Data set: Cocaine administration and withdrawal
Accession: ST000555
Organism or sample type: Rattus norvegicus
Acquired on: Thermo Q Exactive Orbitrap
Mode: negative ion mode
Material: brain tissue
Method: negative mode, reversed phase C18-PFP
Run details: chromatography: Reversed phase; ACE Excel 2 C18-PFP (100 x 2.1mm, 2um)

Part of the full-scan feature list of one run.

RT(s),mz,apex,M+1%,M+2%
243,781.0,1.3e4,41,-
243,442.4,1.3e4,-,-
243,805.5,8.1e3,-,-
243,802.4,5.3e3,-,-
243,791.4,8.6e3,-,-
243,776.8,7.2e3,-,-
243,215.2,7.0e3,-,-
243,635.2,5.6e3,-,-
244,825.4,5.2e3,-,-
244,827.4,1.7e4,-,-
244,845.2,1.4e4,71,-
244,317.1,9.5e3,30,26
244,253.1,8.5e3,-,-
244,204.1,7.2e3,-,-
244,297.4,7.1e3,-,-
244,161.1,6.8e3,-,-
244,635.7,5.9e3,-,-
245,155.1,1.5e4,-,-
245,410.3,1.3e4,-,-
245,984.7,1.0e4,62,-
245,784.4,5.5e3,-,-
245,154.3,5.4e3,-,-
246,271.3,1.3e4,-,-
246,614.9,1.3e4,-,-
246,593.0,9.4e3,-,-
246,637.2,7.4e3,-,-
246,399.3,7.1e3,-,-
246,571.3,6.5e3,-,-
247,531.3,3.2e4,28,15
247,321.2,1.2e4,-,-
247,401.3,1.0e4,24,-
247,458.4,6.2e3,-,-
247,774.1,5.5e3,-,-
247,525.3,5.2e3,54,-
247,274.1,2.7e4,19,5
247,762.2,7.2e3,-,-
248,906.6,1.8e4,-,-
248,355.3,1.6e4,-,-
248,629.1,1.4e4,-,-
248,771.0,7.9e3,44,-
248,793.1,7.1e3,21,-
248,871.0,5.4e3,-,-
248,930.5,5.4e3,89,-
248,141.1,2.1e4,11,-
248,838.7,1.8e4,27,-
248,879.9,1.3e4,-,-
248,442.3,1.3e4,36,-
248,616.3,1.1e4,41,28
248,679.7,1.1e4,-,-
248,305.3,9.6e3,-,-
248,544.4,8.7e3,-,-
248,297.2,6.1e3,-,-
248,296.7,2.7e4,-,-
248,819.2,1.1e4,-,-
248,197.1,1.1e4,19,-
248,700.5,9.5e3,45,-
248,839.3,9.2e3,-,-
248,469.4,8.4e3,39,-
249,869.8,9.6e3,-,-
249,127.1,5.3e3,-,-
249,410.3,2.5e4,27,16
249,768.4,8.0e3,36,-
249,495.3,7.9e3,-,-
250,466.3,1.4e4,36,-
250,253.1,6.6e3,-,-
251,250.7,1.6e4,-,-
251,502.3,1.3e4,47,-
251,524.3,7.4e3,-,-
251,528.5,6.5e3,43,-
251,791.3,3.1e4,15,-
251,314.2,8.4e3,-,-
251,281.2,8.2e3,-,-
251,589.4,7.5e3,41,-
252,471.4,2.9e4,33,-
252,257.2,9.0e3,17,-
253,385.1,1.4e4,31,-
253,493.4,1.1e4,47,-
253,235.1,5.3e3,-,-
253,468.4,6.7e3,-,-
254,653.5,7.5e3,38,-
254,495.4,5.3e3,-,-
254,871.8,2.6e4,58,-
254,653.9,7.3e3,-,-
254,307.3,5.5e3,-,-
255,436.3,7.8e3,-,-
255,310.2,5.4e3,-,-
256,804.7,3.5e4,-,-
256,602.7,3.0e4,-,-
256,603.3,1.3e4,-,-
256,413.3,9.0e3,-,-
256,720.6,5.6e3,-,-
257,281.1,2.5e4,22,-
257,431.2,1.6e4,34,24
257,986.9,6.0e3,72,-
257,357.2,7.5e3,-,-
257,434.2,8.1e3,-,-
258,274.3,1.1e4,-,-
258,571.5,8.2e3,33,-
258,347.3,6.9e3,-,-
259,471.4,1.2e4,22,-
259,502.2,6.7e3,51,-
259,404.3,7.2e3,-,-
260,314.2,1.1e4,-,-
260,487.3,8.7e3,-,-
260,397.3,7.3e3,-,-
261,423.3,2.8e4,24,14
261,410.2,1.6e4,33,21
261,445.4,1.1e4,-,-
261,227.2,1.1e4,-,-
261,467.3,1.0e4,-,-
261,414.3,9.3e3,-,-
261,477.4,6.9e3,-,-
261,587.5,6.4e3,-,-
261,252.1,1.2e4,-,-
261,211.2,6.1e3,-,-
262,745.0,1.8e4,-,-
262,351.3,1.1e4,30,-
262,342.1,6.6e3,-,-
262,373.2,5.5e3,-,-
262,254.2,5.5e3,-,-
262,226.1,1.3e4,-,-
262,242.2,1.2e4,-,-
262,345.2,6.5e3,-,-
262,883.2,5.5e3,-,-
263,206.1,1.0e4,-,-
264,391.0,1.4e4,32,-
264,413.3,1.3e4,-,-
264,496.9,7.8e3,-,-
264,743.4,6.0e3,-,-
265,331.2,2.5e4,25,-
265,519.2,6.0e3,-,-
265,297.3,1.2e4,-,-
265,346.1,9.8e3,-,-
265,330.2,5.4e3,-,-
265,955.4,2.0e4,9,-
267,187.1,6.5e3,-,-
267,235.2,2.2e4,-,-
267,493.3,2.1e4,26,-
267,304.2,1.5e4,-,-
267,971.0,1.3e4,-,-
267,466.3,1.2e4,-,-
267,239.2,7.6e3,-,-
267,154.2,7.5e3,-,-
267,808.9,6.5e3,-,-
267,515.3,6.2e3,-,-
268,355.2,8.8e3,-,-
269,335.0,5.7e3,-,-
269,944.3,5.7e3,-,-
269,354.3,5.5e3,-,-
270,250.3,5.5e3,-,-
270,955.1,1.4e4,55,-
270,447.3,6.0e3,-,-
270,943.4,5.3e3,-,-
271,550.3,6.6e3,33,-
271,493.3,3.6e4,29,16
271,515.3,2.0e4,32,24
271,235.2,2.0e4,-,-
271,528.3,1.4e4,43,27
271,599.0,1.0e4,45,-
271,704.7,5.2e3,59,-
272,424.3,1.9e4,-,-
272,392.4,1.1e4,-,-
272,621.2,6.7e3,-,-
272,166.2,2.2e4,-,-
272,355.3,1.8e4,-,-
272,439.0,9.8e3,-,-
272,367.3,9.5e3,-,-
272,461.3,7.3e3,-,-
272,544.9,6.4e3,-,-
273,444.3,3.3e4,28,-
273,268.0,8.2e3,-,-
273,341.2,2.5e4,22,-
273,425.1,1.4e4,20,15
273,436.3,9.5e3,-,-
274,211.1,1.5e4,-,-
274,736.7,5.9e3,-,-
274,951.9,1.6e4,30,-
274,761.0,9.7e3,-,-
274,174.2,9.4e3,-,-
274,281.2,7.8e3,-,-
274,246.1,7.3e3,-,-
275,215.2,1.0e4,-,-
275,505.4,9.6e3,-,-
276,403.2,1.3e4,32,-
276,307.3,1.0e4,-,-
276,272.8,7.3e3,-,-
276,476.3,6.3e3,-,-
276,753.7,5.8e3,-,-
277,262.2,1.6e4,-,-
277,452.3,1.4e4,38,-
277,366.2,8.4e3,-,-
277,264.1,7.1e3,-,-
277,269.1,7.0e3,-,-
277,419.2,6.9e3,-,-
277,484.5,6.0e3,-,-
277,291.1,5.5e3,-,-
277,474.3,1.0e4,49,-
277,278.2,7.7e3,-,-
277,405.3,5.5e3,-,-
277,187.1,5.3e3,-,-
